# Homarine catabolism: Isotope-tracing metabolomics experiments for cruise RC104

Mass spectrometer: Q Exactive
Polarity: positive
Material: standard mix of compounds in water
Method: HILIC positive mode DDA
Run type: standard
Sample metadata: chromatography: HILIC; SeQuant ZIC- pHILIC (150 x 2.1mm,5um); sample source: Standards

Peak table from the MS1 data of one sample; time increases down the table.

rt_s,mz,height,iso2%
1003,238.0348,8.7e3,-
1005,199.1804,1.8e4,-
1005,311.9660,1.7e4,-
1005,164.6113,1.3e4,-
1005,117.1024,1.0e4,-
1005,259.0081,9.1e3,-
1005,149.1172,9.0e3,-
1005,352.2590,8.8e3,-
1005,304.2479,8.6e3,-
1005,140.0167,6.7e3,-
1006,113.0712,8.3e3,-
1006,354.9774,8.3e3,-
1006,524.8963,7.8e3,-
1006,304.9366,7.7e3,-
1006,187.1263,7.2e3,-
1007,74.5312,1.4e4,-
1007,256.9755,7.7e3,-
1008,747.8307,1.2e4,-
1008,350.0167,7.1e3,-
1010,115.0600,2.0e4,-
1010,111.5410,1.5e4,-
1010,544.9375,1.3e4,-
1010,112.0997,1.2e4,-
1010,178.1225,9.6e3,-
1010,200.0446,9.2e3,-
1010,98.9890,7.0e3,-
1011,71.0691,1.2e4,-
1011,154.0049,1.2e4,-
1011,217.1068,1.1e4,-
1013,183.0806,1.3e4,-
1013,101.0280,1.2e4,-
1013,77.0392,1.2e4,-
1013,358.2009,1.0e4,-
1013,290.2687,9.3e3,-
1013,112.0759,8.7e3,-
1014,104.0306,1.1e4,-
1014,329.9640,1.1e4,-
1014,225.9840,9.0e3,-
1014,303.9586,8.0e3,-
1014,209.0519,7.6e3,-
1015,82.0657,3.2e4,-
1015,270.1660,1.8e4,-
1015,104.0495,1.2e4,-
1015,186.0542,1.0e4,-
1015,136.9708,9.8e3,-
1015,227.0623,9.5e3,-
1015,146.1175,8.4e3,-
1015,99.9710,8.1e3,-
1015,141.0065,7.6e3,-
1015,73.0785,7.2e3,-
1015,171.1379,7.2e3,-
1017,215.0889,2.3e4,-
1017,273.1629,1.4e4,-
1017,187.1440,1.3e4,-
1017,99.0557,1.1e4,-
1017,229.9498,1.1e4,-
1017,626.9095,8.2e3,-
1018,142.0477,1.5e4,-
1018,68.0502,1.3e4,-
1018,103.0869,9.2e3,-
1018,179.0637,8.3e3,-
1019,161.1648,1.6e4,-
1019,642.8874,1.0e4,-
1019,470.9380,8.3e3,-
1019,95.0859,8.3e3,-
1019,97.0846,8.1e3,-
1019,234.1850,7.9e3,-
1019,186.0165,7.3e3,-
1021,191.1639,2.0e4,-
1021,415.9814,1.2e4,-
1021,153.0506,9.9e3,-
1021,145.0277,8.8e3,-
1021,127.0173,8.6e3,-
1022,122.9685,1.0e4,-
1022,88.0891,9.1e3,-
1023,200.0342,1.1e4,-
1023,164.1064,8.4e3,-
1023,244.0236,7.0e3,-
1023,219.0473,7.0e3,-
1025,91.0295,2.6e4,-
1025,115.0603,2.0e4,-
1025,165.0303,1.0e4,-
1025,241.0226,9.7e3,-
1025,182.0279,8.6e3,-
1025,89.0602,6.7e3,-
1026,142.0479,1.9e4,-
1026,76.0763,1.5e4,-
1026,150.0774,1.4e4,-
1026,123.0654,1.4e4,-
1026,138.0551,1.3e4,-
1026,648.8843,1.2e4,-
1026,145.1416,9.2e3,-
1026,164.1055,8.5e3,-
1026,188.1281,8.2e3,-
1026,138.9687,8.1e3,-
1026,160.0227,7.9e3,-
1026,110.0603,7.7e3,-
1026,165.1466,7.1e3,-
1028,86.0969,2.4e4,-
1028,115.0593,1.9e4,-
1028,164.6111,1.3e4,-
1028,344.9551,1.2e4,-
1028,390.9393,1.1e4,-
1028,96.0448,1.1e4,-
1028,99.0921,8.4e3,-
1029,91.5429,1.4e4,-
1029,226.0340,9.2e3,-
1032,215.0879,1.8e4,-
1032,159.0303,1.6e4,-
1032,83.0393,1.1e4,-
1032,300.9653,1.0e4,-
1033,115.0602,2.6e4,-
1033,524.8964,9.6e3,-
1033,253.9521,7.4e3,-
1033,222.1123,6.5e3,-
1034,238.0347,1.2e4,-
1034,165.0120,1.1e4,-
1034,134.1175,1.0e4,-
1034,257.1527,9.4e3,-
1034,202.0396,8.3e3,-
1034,309.9535,6.7e3,-
1034,96.0529,6.5e3,-
1036,224.0548,8.7e3,-
1036,186.0166,8.3e3,-
1037,319.1144,1.4e4,-
1037,164.6112,1.3e4,-
1037,236.9531,8.6e3,-
1039,439.9938,1.8e4,-
1039,123.3939,1.8e4,-
1039,525.8932,1.1e4,-
1039,294.9786,9.9e3,-
1039,225.9840,7.8e3,-
1039,158.1539,6.8e3,-
1040,159.9747,6.8e3,-
1041,181.1626,7.5e3,-
1041,198.1277,6.6e3,-
1042,74.5312,1.3e4,-
1042,274.2738,1.1e4,-
1042,97.0012,1.0e4,-
1042,280.0019,9.7e3,-
1042,352.2590,8.6e3,-
1042,268.9770,7.8e3,-
1042,324.9677,7.4e3,-
1044,142.0479,2.0e4,-
1044,228.2321,1.4e4,-
1044,271.9737,1.1e4,-
1044,185.0575,1.0e4,-
1044,162.9844,8.7e3,-
1044,111.5411,7.5e3,-
1044,536.1648,7.1e3,-
1045,285.9886,1.2e4,-
1045,83.0393,1.1e4,-
1045,350.0167,1.1e4,-
1045,409.9840,1.1e4,-
1045,73.0654,7.2e3,-
1045,164.0334,7.0e3,-
1047,165.0303,8.4e3,-
1047,149.1172,7.6e3,-
1048,74.0329,1.2e4,-
1048,343.2952,9.6e3,-
1048,117.1024,8.2e3,-
1048,128.1182,7.9e3,-
1048,316.9952,7.8e3,-
1048,224.9872,7.6e3,-
1048,142.0037,7.3e3,-
1048,353.9806,6.8e3,-
1049,125.1074,1.1e4,-
1049,113.0711,9.5e3,-
1049,138.0548,8.3e3,-
1049,202.0397,7.9e3,-
1049,434.9292,7.5e3,-
1049,109.1015,7.5e3,-
1049,192.0617,7.2e3,-
1051,115.0590,2.8e4,-
1051,223.0208,1.4e4,-
1051,226.0239,8.6e3,-
1051,229.1990,8.3e3,-
1051,256.9756,7.7e3,-
1051,150.0267,7.4e3,-
1052,71.0691,1.3e4,-
1052,234.1851,1.0e4,-
1053,289.0000,1.5e4,-
1053,101.0281,1.2e4,-
1053,132.9658,8.2e3,-
1053,747.8312,8.0e3,-
1053,152.1280,7.7e3,-
1055,119.0398,2.3e4,-
1055,241.1544,1.5e4,-
1055,512.8946,1.1e4,-
1055,352.2591,9.6e3,-
1055,396.3945,9.3e3,-
1055,158.1540,8.4e3,-
1056,115.0602,2.3e4,-
1056,122.9687,1.3e4,-
1056,319.1152,1.3e4,-
1056,524.8964,9.4e3,-
1056,201.0300,8.9e3,-
1056,228.0188,7.9e3,-
1056,259.0082,7.2e3,-
1056,120.0237,7.1e3,-
1056,156.0378,6.7e3,-
1057,172.1524,1.1e4,-
1057,200.0446,1.0e4,-
1057,103.0869,9.9e3,-
1057,227.0622,7.7e3,-
1057,163.9563,7.2e3,-
1059,172.1160,1.4e4,-
1059,91.0547,1.2e4,-
1059,354.9774,1.0e4,-
1059,175.1228,7.9e3,-
1059,95.5427,7.8e3,-
1059,118.1228,7.3e3,-
1060,289.9840,1.2e4,-
1060,470.9380,9.2e3,-
1060,127.0173,7.2e3,-
1060,123.0603,6.8e3,-
1060,146.1176,6.7e3,-
1061,123.0206,8.3e3,-
1061,194.0775,8.1e3,-
1063,142.0479,2.1e4,-
1063,225.0373,1.2e4,-
1063,143.0815,1.0e4,-
1063,350.0166,9.9e3,-
1063,212.9382,9.4e3,-
1063,147.0077,9.3e3,-
1063,138.9687,8.5e3,-
1063,186.0165,8.2e3,-
1063,384.4023,7.1e3,-
1064,219.0473,8.9e3,-
1065,127.0866,1.1e4,-
1065,208.0736,1.1e4,-
1065,324.9677,9.8e3,-
1065,164.0337,9.7e3,-
1065,73.0654,9.2e3,-
1065,290.2687,8.7e3,-
1065,209.0519,8.3e3,-
1065,111.5410,7.7e3,-
1065,234.1852,7.2e3,-
1067,164.6110,1.2e4,-
1067,240.9854,7.2e3,-
1068,219.9892,1.4e4,-
1068,163.5250,1.3e4,-
1068,243.0163,1.1e4,-
1068,256.9755,1.0e4,-
1068,244.0235,9.0e3,-
1068,119.0358,8.5e3,-
1068,355.3679,7.9e3,-
1070,123.0655,1.4e4,-
1070,164.1057,8.1e3,-
1070,76.0763,7.9e3,-
1070,199.0125,7.3e3,-
1071,150.0773,8.6e3,-
1071,206.9339,6.9e3,-
1072,127.0173,9.5e3,-
1072,269.9738,9.3e3,-
1072,165.1465,8.2e3,-
1072,101.0532,8.2e3,-
1072,642.8871,8.0e3,-
1075,103.5514,1.2e4,-
1075,468.9051,8.1e3,-
1075,259.0082,7.7e3,-
1075,295.9777,7.6e3,-
1076,123.3939,2.0e4,-
1076,142.0479,1.9e4,-
1076,280.9986,1.1e4,-
1076,94.5484,6.9e3,-
1076,142.0037,6.7e3,-
1077,97.0846,1.1e4,-
1079,162.1276,8.9e3,-
1079,747.8302,8.2e3,-
1079,396.3946,6.9e3,-
1080,98.0717,1.1e4,-
1080,126.0204,1.0e4,-
1080,153.0505,7.6e3,-
1080,470.9379,7.2e3,-
1080,749.8290,7.0e3,-
1080,160.0226,6.7e3,-
1081,319.1144,2.1e4,-
1081,123.1124,1.7e4,-
1081,164.1777,1.2e4,-
1081,409.9838,1.1e4,-
1081,99.0557,1.0e4,-
1081,87.0558,7.2e3,-
1081,358.2010,6.8e3,-
1083,125.0471,1.6e4,-
1083,145.0276,1.2e4,-
1083,120.0327,1.2e4,-
1083,176.0254,1.1e4,-
1083,118.1228,1.0e4,-
1083,255.9622,8.4e3,-
1083,309.9536,8.0e3,-
1083,352.2592,7.5e3,-
1084,74.0328,1.5e4,-
1084,134.1175,9.9e3,-
1084,499.9511,9.7e3,-
1084,123.0661,9.3e3,-
1084,234.9811,6.5e3,-
1086,142.0479,2.1e4,-
1087,158.9861,1.4e4,-
1087,146.1175,1.3e4,-
1087,111.5410,9.4e3,-
1087,228.0186,9.0e3,-
1087,185.0575,8.6e3,-
1087,178.1226,7.7e3,-
1087,105.0702,6.9e3,-
1087,227.0623,6.7e3,-
1088,97.0013,9.5e3,-
1088,199.1692,8.0e3,-
1088,88.0889,7.1e3,-
1090,83.0380,3.1e4,-
1090,301.9517,1.2e4,-
1090,208.1696,8.7e3,-
1091,142.0478,1.7e4,-
1091,238.0347,1.3e4,-
1091,73.0785,7.0e3,-
1091,253.9520,6.9e3,-
1091,223.0580,6.6e3,-
1093,226.0341,1.3e4,-
1093,167.0127,9.7e3,-
1093,254.9653,7.4e3,-
1093,194.0774,6.5e3,-
1094,101.0533,1.1e4,-
1094,229.1990,7.5e3,-
1095,226.1588,1.0e4,-
1095,375.1158,1.0e4,-
1097,123.0152,1.4e4,-
1097,187.1263,1.0e4,-
1097,97.0846,9.8e3,-
1097,100.0509,7.2e3,-
1097,165.0303,6.9e3,-
1098,257.1527,1.0e4,-
1098,113.0712,7.6e3,-
1098,396.3945,7.1e3,-
1100,91.5428,1.4e4,-
1100,243.0163,1.1e4,-
1100,95.0859,9.5e3,-
1101,303.9588,7.5e3,-
1102,123.3937,1.8e4,-
1102,104.0494,1.5e4,-
1102,209.0701,1.1e4,-
1102,229.0721,9.6e3,-
1102,175.9899,7.6e3,-
1102,149.1172,7.4e3,-
1104,123.0660,1.4e4,-
1104,132.9659,1.1e4,-
1104,147.0077,1.1e4,-
1104,158.1539,9.8e3,-
1104,153.0505,7.9e3,-
1104,197.9947,6.5e3,-
1106,160.0227,1.1e4,-
1106,99.9710,1.0e4,-
1106,141.0220,8.2e3,-
1106,192.0616,7.3e3,-
1106,98.9888,7.1e3,-
1108,286.9853,1.4e4,-
1108,392.2873,8.5e3,-
1108,216.0053,8.3e3,-
1108,603.8941,8.1e3,-
1108,76.0763,7.7e3,-
1108,374.9618,6.9e3,-
1108,169.1222,6.8e3,-
1109,123.1123,1.4e4,-
1109,375.1159,1.2e4,-
1109,186.0166,1.0e4,-
1109,253.9521,9.3e3,-
1109,480.9397,8.6e3,-
1109,236.9531,8.3e3,-
1109,109.1015,8.0e3,-
1109,426.9480,7.8e3,-
1109,138.9688,7.4e3,-
1109,559.9183,7.2e3,-
1111,109.0764,1.0e4,-
1111,358.2009,1.0e4,-
1111,164.0280,9.9e3,-
1111,101.0533,8.9e3,-
1111,199.0126,8.2e3,-
1111,103.5523,8.0e3,-
1111,178.1225,7.6e3,-
1112,100.0397,1.2e4,-
1112,418.9516,1.1e4,-
1112,280.0018,8.6e3,-
1112,123.0228,7.9e3,-
1113,119.0398,3.0e4,-
1113,319.1149,1.4e4,-
1113,225.9839,1.0e4,-
1113,103.0869,9.4e3,-
1113,164.1058,8.4e3,-
1113,304.9367,7.6e3,-
1113,241.0225,7.6e3,-
1114,142.0480,2.4e4,-
1114,229.9497,1.1e4,-
1114,101.0349,7.5e3,-
1116,241.9988,1.3e4,-
1116,316.9951,1.2e4,-
1116,187.1263,7.8e3,-
1116,128.0707,6.6e3,-
1117,543.9409,1.5e4,-
1117,123.0151,1.5e4,-
1117,240.9855,9.6e3,-
1117,285.9888,7.8e3,-
